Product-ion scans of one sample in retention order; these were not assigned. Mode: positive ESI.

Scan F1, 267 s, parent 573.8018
strong (>30%): 116.0679 187.1051
medium (5-30%): 86.0928 110.0688 120.0782 129.0999 136.0740 183.1456 188.1079 200.1350 211.1393 215.0980 217.1290 223.1531 229.1540 230.1096 244.1275 251.1472 344.1438 458.1800 466.2356 494.2298

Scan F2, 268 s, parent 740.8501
strong (>30%): 263.1345
medium (5-30%): 70.0645 166.0835 167.0790 185.0890 209.0885 217.1299 226.1514 233.0913 245.1245 261.0859 264.1378 326.1658 389.2125 588.2933 610.8104 611.3124 633.3289 714.3702 715.3736
weak (<5%): 129.0997 489.2265

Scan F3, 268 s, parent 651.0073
strong (>30%): 120.0787 217.1301 219.1450 227.0987 247.1396
medium (5-30%): 70.0648 121.0816 129.0999 141.0999 169.0940 186.1207 199.1050 218.1320 220.1482 245.1253 248.1429 316.1600 318.1737 326.1653 374.1647 473.2319 544.9497

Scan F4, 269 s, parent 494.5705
strong (>30%): 110.0693 129.0995 136.0731 223.1522 251.1474
medium (5-30%): 70.0648 84.0792 86.0953 119.0469 120.0778 129.0634 167.0794 178.1308 185.0875 217.1313 226.1525 239.1479 245.1248 253.1600 361.1898 411.7182 470.2292

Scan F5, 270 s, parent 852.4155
strong (>30%): 323.1658 392.1860 395.2219 410.1957 516.7170 621.7847 640.3557 641.3594 818.8925 819.3942
medium (5-30%): 120.0787 159.1098 226.1148 295.1353 296.1550 393.1886 491.2521 517.2188 526.2612 622.2875 670.2690 769.3590

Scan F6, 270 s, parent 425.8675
strong (>30%): 120.0786 399.6724
medium (5-30%): 84.0791 103.0521 121.0824 129.1001 130.0862 141.1002 147.1100 204.1315 219.1448 326.1360 335.1480 349.1544 358.1514 400.1740 413.6672 414.1692 415.6649
weak (<5%): 247.1401 327.1441 340.1345

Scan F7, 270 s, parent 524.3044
strong (>30%): 136.0731
medium (5-30%): 86.0954 137.0758 240.0940 249.1554 258.1036 271.1716 277.1499 288.1978 371.1873 401.2799 514.3624
weak (<5%): 119.0467 129.0640 147.0737 214.1515 215.1355 243.1311 250.1588 253.1610 353.1763 515.3675

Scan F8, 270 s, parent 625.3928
strong (>30%): 622.0179 625.3925
medium (5-30%): 271.1717 512.3104 513.3135 539.9977 623.0205
weak (<5%): 86.0948 120.0784 253.1617 393.9632 455.9794 475.9865 477.9830 497.7490 540.9952 558.0069 581.7927

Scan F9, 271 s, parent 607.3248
strong (>30%): 230.1097
medium (5-30%): 70.0646 133.0585 136.0726 155.0786 183.1459 185.1618 213.0839 213.1564 217.1295 231.1126 245.1237 252.1302 261.1198 337.2179 365.2126 399.1938 594.3144
weak (<5%): 338.2220 366.2167 376.2176 562.2584

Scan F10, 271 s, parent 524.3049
strong (>30%): 136.0735
medium (5-30%): 86.0946 137.0765 240.0941 249.1559 250.1597 258.1052 271.1725 277.1500 288.1978 371.1880 401.2818 514.3624
weak (<5%): 119.0473 129.0628 129.1006 147.0736 187.1063 214.1521 243.1296 253.1606 353.1779

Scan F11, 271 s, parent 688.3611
strong (>30%): 169.1307 338.1297 409.2013 437.1945
medium (5-30%): 70.0644 116.0686 120.0781 155.0796 170.1338 197.1248 229.1518 310.2070 339.1324 393.2194 410.2065 410.2429 438.1991 550.2796 568.3250 568.8287 573.3073 683.3855

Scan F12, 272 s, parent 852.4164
strong (>30%): 120.0789 226.1155 295.1358 323.1665 392.1871 395.2230 410.1965 516.7196 621.7855 640.3557 818.8925
medium (5-30%): 187.1051 231.1664 393.1884 491.2533 526.2621 622.2875 641.3585 670.2697 673.3280 769.3599 819.3967

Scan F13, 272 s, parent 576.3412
strong (>30%): 86.0948 183.1463 231.1669 342.1971 390.7243 404.7209 405.2219
medium (5-30%): 70.0643 150.0555 155.0781 211.1412 227.0997 245.1246 331.1869 342.6991 356.1942 391.2234 410.2447 447.2638 447.7668 461.2621 467.2656

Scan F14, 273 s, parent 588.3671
strong (>30%): 183.1463 211.1407 217.1303 245.1247 358.2073 588.3671
medium (5-30%): 70.0643 86.0950 120.0789 199.1775 212.1435 218.1334 227.1712 231.1667 246.1275 324.2230 359.2101 441.3002 442.3035 443.2957 471.2897 472.2913

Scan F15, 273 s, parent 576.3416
strong (>30%): 120.0790 133.0294 150.0558 169.1313 183.1453 197.1248 199.1051 217.1310 227.0978 245.1242 249.1217 342.1794 404.7224 427.2676 441.2455 455.2595 554.3267
medium (5-30%): 70.0647 341.6949 358.2069 405.2237 486.2631

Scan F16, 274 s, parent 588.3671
strong (>30%): 183.1465 211.1410 217.1306 245.1247 358.2074 588.3674
medium (5-30%): 70.0646 86.0951 120.0789 184.1496 199.1781 212.1441 218.1338 227.1718 231.1670 246.1276 324.2237 359.2102 441.3005 443.2962 471.2900 472.2922

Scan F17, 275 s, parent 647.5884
strong (>30%): 201.1206 230.1100 337.2183
medium (5-30%): 70.0642 110.0695 136.0739 155.0794 173.1257 183.1462 211.1408 213.0833 217.1298 223.1517 245.1255 252.1307 300.1874 342.2334 343.2355 365.2129 376.1859 411.7216 594.3157

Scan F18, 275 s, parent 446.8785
strong (>30%): 136.0733 173.1267 394.1893 441.2101 441.7102
medium (5-30%): 86.0947 120.0793 174.1295 201.1192 272.1298 310.1429 336.1428 338.1527 345.6559 372.6667 381.1781 391.6769 392.1817 392.6842 394.6922 398.6700 442.2140

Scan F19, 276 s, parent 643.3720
strong (>30%): 155.0793 183.1466 211.1411 342.2335
medium (5-30%): 70.0645 110.0689 120.0784 127.0843 184.1500 217.1305 245.1247 245.1833 274.1520 284.1349 302.1457 343.2364 371.2032 399.1965 484.2849 489.2980 512.2794 643.3713

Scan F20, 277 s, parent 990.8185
strong (>30%): 147.0753 234.1046 244.1254 323.1674 392.1877 410.1972 621.7842 698.3796 884.4157 957.9440 958.4467 958.9468 987.5278
medium (5-30%): 120.0782 434.2163 480.2734 481.2769 491.2541 622.2852 884.9142 988.5209 990.8182

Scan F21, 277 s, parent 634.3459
strong (>30%): 136.0731 249.1559
medium (5-30%): 86.0954 137.0764 175.1163 193.0943 250.1590 277.1503 334.1708 371.1875 529.3374
weak (<5%): 119.0474 200.1363 221.0885 243.1295 258.1060 271.1721 278.1528 288.1983 335.1733 401.2823 469.2364

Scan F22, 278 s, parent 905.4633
strong (>30%): 227.0991 326.1665 491.2429 735.3597 736.3632 905.4630
medium (5-30%): 217.1301 245.1243 265.1510 268.1613 327.1693 387.2328 415.2268 471.2168 473.2307 492.2455 570.2833 638.3106 641.3201 737.3650 740.3865 741.3898

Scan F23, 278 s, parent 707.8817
strong (>30%): 110.0693 136.0732 223.1522 251.1456 642.4565 707.8823
medium (5-30%): 86.0956 102.0528 129.1003 178.1305 240.1301 242.1478 361.1941 376.1855 379.2045 411.7199 412.2247 416.2903 425.7164 529.3740 530.3755 643.4565

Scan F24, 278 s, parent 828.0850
strong (>30%): 219.1302 244.1254 323.1670 392.1862 410.1978 485.2319 682.3401 747.8616 821.3918 821.8926
medium (5-30%): 201.1194 269.1035 332.2131 380.1667 393.1898 397.1581 485.7328 491.2552 673.3300 682.8414 748.3587 822.3959

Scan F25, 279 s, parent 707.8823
strong (>30%): 110.0697 136.0731 223.1522 251.1456 529.3723 642.4571 707.8817
medium (5-30%): 86.0950 129.1005 173.1261 178.1300 197.1250 224.1546 240.1292 340.1556 361.1916 376.1850 379.2033 411.7193 412.2206 416.2901 643.4585

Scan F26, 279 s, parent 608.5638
strong (>30%): 84.0433 86.0950 101.0698 110.0695 132.1000 136.0727 223.1514 245.1095 251.1462 361.1937
medium (5-30%): 102.0533 129.0642 129.1010 169.1309 178.1299 197.1255 245.1815 296.1922 376.1870 379.2049 411.7215 583.3181

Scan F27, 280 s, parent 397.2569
strong (>30%): 130.0481 147.0736 183.1464 211.1415
medium (5-30%): 70.0645 84.0433 86.0950 154.1568 184.1481 212.1439 251.2086 260.1561 278.2170 279.2018 306.2133 307.2166 308.1930 324.2231 325.2267 393.2805
weak (<5%): 131.0503 165.1373

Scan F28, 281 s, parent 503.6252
strong (>30%): 136.0735
medium (5-30%): 86.0952 119.0473 137.0763 193.0939 221.0891 249.1559 334.1717
weak (<5%): 91.0529 215.1370 240.0940 243.1304 250.1580 253.1615 258.1042 277.1499 371.1879 399.2663 416.2917

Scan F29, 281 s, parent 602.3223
strong (>30%): 120.0787 245.1823 293.1587 371.1831 403.1698 406.7018
medium (5-30%): 86.0955 101.0695 121.0827 132.0990 191.1155 219.1097 233.1621 261.1564 272.1305 307.1550 371.6852 372.1839 404.1721 407.2035 585.3090 586.3113

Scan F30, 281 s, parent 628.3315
strong (>30%): 150.0559 171.1467 227.0991 342.1759 455.2587 583.3152 584.3177
medium (5-30%): 120.0790 133.0293 199.1044 199.1414 217.1307 245.1252 249.1229 292.1622 326.1672 427.2646 456.2611 472.2851 475.2161 486.2643 555.3221

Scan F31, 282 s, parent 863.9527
strong (>30%): 244.1254
medium (5-30%): 147.0740 201.1206 245.1278 300.1875 337.2197 365.2129
weak (<5%): 130.0479 136.0736 173.1264 227.0976 281.1190 299.1307 301.1900 366.2141 394.2032 463.2480 609.3325 655.3300 656.3254 707.3674 776.4182

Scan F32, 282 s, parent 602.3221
strong (>30%): 120.0787 371.1826 403.1700 406.7018
medium (5-30%): 86.0952 101.0689 121.0818 132.1000 183.1464 188.0920 191.1152 233.1609 245.1817 272.1315 293.1581 307.1549 371.6848 375.1760 404.1718 407.2029 585.3093 586.3123

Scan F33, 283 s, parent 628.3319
strong (>30%): 150.0554 171.1462 199.1046 227.0988 342.1749 455.2578 583.3137 584.3174
medium (5-30%): 120.0794 133.0297 199.1408 217.1301 245.1241 249.1231 292.1614 326.1663 358.2055 427.2635 456.2613 472.2833 475.2144 555.3214

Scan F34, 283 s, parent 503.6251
strong (>30%): 136.0736
medium (5-30%): 86.0945 119.0467 137.0770 193.0926 221.0900 249.1565 277.1480 334.1755
weak (<5%): 84.0432 91.0529 115.0845 120.0787 199.1780 225.1693 240.0935 243.1324 245.1217 250.1605 258.1052 371.1879 416.2896

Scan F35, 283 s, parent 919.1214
strong (>30%): 201.1207 219.1314 323.1664 332.2129 392.1872 410.1972 491.2534 516.7192 621.7859 622.2881 769.3599 802.7170 803.0505 818.8932 840.4685 884.4128 884.9135 885.4156
medium (5-30%): 295.1362 509.2625 802.3818 819.3951

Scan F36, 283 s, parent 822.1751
strong (>30%): 136.0735 292.1252
medium (5-30%): 101.0694 129.1009 155.0794 181.0945 183.1461 211.1405 226.1164 249.1561 264.1311 268.1625 351.1981 405.2065 464.7450 478.2314 530.3328 567.2845 598.7997 599.3011 761.4199 761.9180

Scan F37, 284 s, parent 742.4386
strong (>30%): 155.0788 183.1464 211.1408 324.2233 399.1970 441.3004 512.2785 625.3608 742.4387
medium (5-30%): 127.0841 212.1440 231.1667 245.1243 274.1506 284.1349 302.1454 371.2040 442.3037 484.2852 513.2818 597.3661 626.3647

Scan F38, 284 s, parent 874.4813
strong (>30%): 120.0785 169.1304 185.1616 197.1255 213.1568 245.1824 310.2074 354.2076 649.3367 744.0679
medium (5-30%): 86.0950 226.1147 233.1607 261.1549 425.2435 524.3127 649.6729 673.0169 673.3527 673.6867 743.7324 744.4030

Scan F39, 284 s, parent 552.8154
strong (>30%): 86.0955 136.0733 193.0943 221.0890
medium (5-30%): 137.0766 194.0972 215.1362 229.1501 240.0946 243.1299 253.1609 258.1053 271.1734 288.1997 334.1726 353.1749 371.1855 401.2804 402.2846 514.3625 515.3661 529.3386

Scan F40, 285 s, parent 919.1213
strong (>30%): 201.1208 219.1301 323.1655 392.1866 410.1969 491.2527 516.7195 621.7859 622.2873 769.3585 840.4698 884.4122 884.9141 885.4141
medium (5-30%): 295.1361 332.2130 393.1891 670.2676 802.7144 803.0490 818.8962 819.3952

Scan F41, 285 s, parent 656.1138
strong (>30%): 70.0638 86.0945 110.0683 120.0788 129.1002 136.0726 166.0582 169.1315 185.1604 190.1189 197.1254 199.1038 217.1302 226.1151 227.0988 245.1240 251.1474 284.1684 342.1761 455.2579 509.3135 583.3164

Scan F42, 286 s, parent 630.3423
strong (>30%): 187.1036 229.1504
medium (5-30%): 70.0641 110.0692 215.0989 230.1546 244.0894 251.1459 344.1392 458.1801 494.2275 571.2604
weak (<5%): 142.0828 183.1466 188.1089 223.1511 365.1872 459.1913 461.2836 466.2355 572.2679 607.3104

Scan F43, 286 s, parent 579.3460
strong (>30%): 110.0690 130.0472 147.0737 260.1556 365.1874 478.2707
medium (5-30%): 86.0945 183.1472 211.1396 223.1506 243.1291 251.1469 288.1660 337.1929 347.1774 366.1935 393.2285 393.7296 470.2853 479.2718 489.2755 575.3247

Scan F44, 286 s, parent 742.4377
strong (>30%): 86.0953 120.0779 129.0993 136.0736 147.0743 155.0780 169.1302 183.1464 197.1230 199.1034 211.1407 217.1302 227.0979 245.1239 302.1473 324.2211 340.1578 399.1933 441.3000 583.3193 625.3579 742.4419

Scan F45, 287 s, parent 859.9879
strong (>30%): 169.1302 230.1089 258.1028 730.9374 731.4390 850.4810 850.9821 859.9875
medium (5-30%): 197.1247 211.1397 231.1657 240.0931 310.2062 437.1955 441.2987 454.2204 559.3184 567.3027 615.8591 616.3604 731.9410 851.4818

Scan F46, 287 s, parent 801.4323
strong (>30%): 130.0468 147.0731 183.1453 211.1399 260.1554 470.2878
medium (5-30%): 86.0943 173.1245 201.1191 217.0771 300.1869 316.1442 324.2213 471.2897 566.7913 615.3195 615.8177 671.8571 672.3088 672.3559 728.8987 801.4318

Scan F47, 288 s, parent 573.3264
strong (>30%): 86.0944 169.1305 197.1248 212.0987 230.1088 231.1660 240.0929 258.1031
medium (5-30%): 70.0646 167.0779 183.1452 195.0719 213.0822 241.0777 310.2057 338.1294 388.7347 409.1983 437.1934 496.7974 510.7942 511.2935

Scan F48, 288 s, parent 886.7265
strong (>30%): 200.1354 228.1294 244.1611 761.7314 762.0659 762.4003 762.7345
medium (5-30%): 169.1290 197.1249 245.1230 292.1238 296.1917 342.1740 368.1992 455.2573 467.2652 583.3118 638.3395 763.0675 834.4573 835.4592 850.9456

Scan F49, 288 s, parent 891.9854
strong (>30%): 120.0786 136.0724 169.1300 181.0930 183.1451 186.0815 197.1254 211.1395 217.1292 245.1233 292.1232 296.1919 310.2071 342.2344 421.1650 583.3113 638.3381 850.4459 888.5067 891.9847
medium (5-30%): 284.1654 315.1259

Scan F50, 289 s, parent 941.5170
strong (>30%): 136.0725 292.1230 421.1632 941.5174
medium (5-30%): 169.1299 181.0933 197.1241 211.1396 231.1656 275.0966 293.1255 422.1660 441.2984 615.8583 617.2795 730.3621 730.9374 731.4384 825.9362 826.4377 882.4769 882.9792

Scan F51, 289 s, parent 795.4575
strong (>30%): 199.1038 211.1401 227.0982 231.1655 280.1600 326.1644 393.2409 441.2981 795.4577
medium (5-30%): 86.0947 169.1302 183.1449 197.1243 201.1192 209.0879 308.1539 439.2468 478.2560 680.3777 680.8793 736.9198 737.4199

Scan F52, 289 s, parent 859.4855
strong (>30%): 169.1295 197.1246 230.1082 231.1653 240.0928 258.1028 437.1938 441.2979 615.8574 730.9368 731.4376 850.4778 850.9786 859.4843
medium (5-30%): 211.1392 310.2066 338.1274 454.2198 567.3016 616.3586 731.9407 851.4805

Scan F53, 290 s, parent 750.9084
strong (>30%): 130.0469 147.0730 211.1397 260.1547 470.2875 564.7940 708.3157
medium (5-30%): 86.0946 183.1452 187.1036 215.0974 261.1577 324.2217 458.1790 471.2909 516.2679 565.2950 571.2602 621.3345 621.8359 680.3222 709.3189

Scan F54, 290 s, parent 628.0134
strong (>30%): 136.0723 181.0927 231.1652 292.1230 421.1624
medium (5-30%): 70.0642 86.0946 118.0833 137.0753 169.1292 182.0959 183.1451 197.1244 211.1394 258.1022 264.1271 275.0962 293.1266 310.2050 422.1666 510.7914 617.2789

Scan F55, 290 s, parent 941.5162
strong (>30%): 136.0723 292.1225 421.1628 941.5163
medium (5-30%): 169.1296 181.0930 197.1242 211.1393 231.1650 275.0962 293.1255 422.1656 441.2974 615.8572 617.2797 730.3610 730.9359 731.4379 825.9344 826.4363 882.4757 882.9778

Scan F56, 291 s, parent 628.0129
strong (>30%): 136.0724 181.0931 231.1654 292.1226 421.1626
medium (5-30%): 70.0639 86.0946 118.0835 137.0755 169.1295 182.0963 183.1448 197.1240 211.1392 258.1026 264.1282 275.0966 293.1257 310.2048 422.1658 510.7906 617.2797

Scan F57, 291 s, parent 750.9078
strong (>30%): 130.0468 147.0729 211.1393 260.1549 470.2874 708.3140
medium (5-30%): 86.0949 110.0690 183.1456 187.1034 215.0976 251.1444 261.1574 324.2197 458.1764 471.2894 564.7939 565.2957 571.2591 621.3334 680.3195 709.3179

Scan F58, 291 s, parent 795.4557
strong (>30%): 86.0952 129.0984 169.1288 173.1251 197.1242 199.1035 201.1190 211.1408 217.1284 227.0981 231.1647 245.1231 280.1605 296.1892 300.1847 326.1651 340.1555 342.1742 453.2373 583.3106 638.3354 795.4538

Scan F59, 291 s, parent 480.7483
strong (>30%): 136.0724
medium (5-30%): 86.0956 91.0521 119.0467 137.0748 147.0420 167.0769 169.1303 181.0928 202.0833 227.1003 292.1233 421.1647 457.7238
weak (<5%): 70.0639 72.0784 209.0884 258.0694 338.1240 409.1999 445.2238 458.2233

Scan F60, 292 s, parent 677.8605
strong (>30%): 110.0684 136.0724 150.0549 171.1455 199.1398 223.1505 227.0975 251.1448 342.1741 361.1899 376.1817 401.2794 411.7182 412.2188 425.7150 455.2548 514.3599 583.3098 642.4163 675.6030 675.8537 676.1044

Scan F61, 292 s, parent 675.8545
strong (>30%): 110.0685 136.0726 171.1456 199.1398 223.1506 227.0978 251.1447 361.1909 376.1816 376.6843 401.2786 411.7181 412.2195 514.3593 583.3108 642.4169 675.8533
medium (5-30%): 86.0948 288.1986 379.2009 425.7166 455.2544

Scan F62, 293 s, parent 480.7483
strong (>30%): 136.0725 181.0940
medium (5-30%): 70.0637 86.0962 91.0521 119.0470 137.0738 147.0383 167.0744 197.1205 227.0954 258.1033 275.0946 292.1230 331.1553 338.1255 421.1657 445.2254 457.7182 458.2257 458.7281 466.2280

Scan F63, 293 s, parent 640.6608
strong (>30%): 136.0726
medium (5-30%): 70.0635 110.0695 129.0992 169.1312 181.0932 183.1439 197.1236 199.1049 217.1307 226.1145 227.0983 245.1228 251.1450 284.1644 292.1221 337.2186 340.1559 342.1722 365.2117 453.2342 583.3148

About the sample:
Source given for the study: food fermentation metagenome
Mass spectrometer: maXis
Preparation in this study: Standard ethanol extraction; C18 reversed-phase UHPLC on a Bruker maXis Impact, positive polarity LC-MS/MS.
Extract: ethanol
Method: C18 RP-UHPLC, positive, maXis Impact
Material: bloomy cheese
Food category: Cheese_cow_soft_bloomy
Project: GFOP - Food - Plate7 cheese
Repository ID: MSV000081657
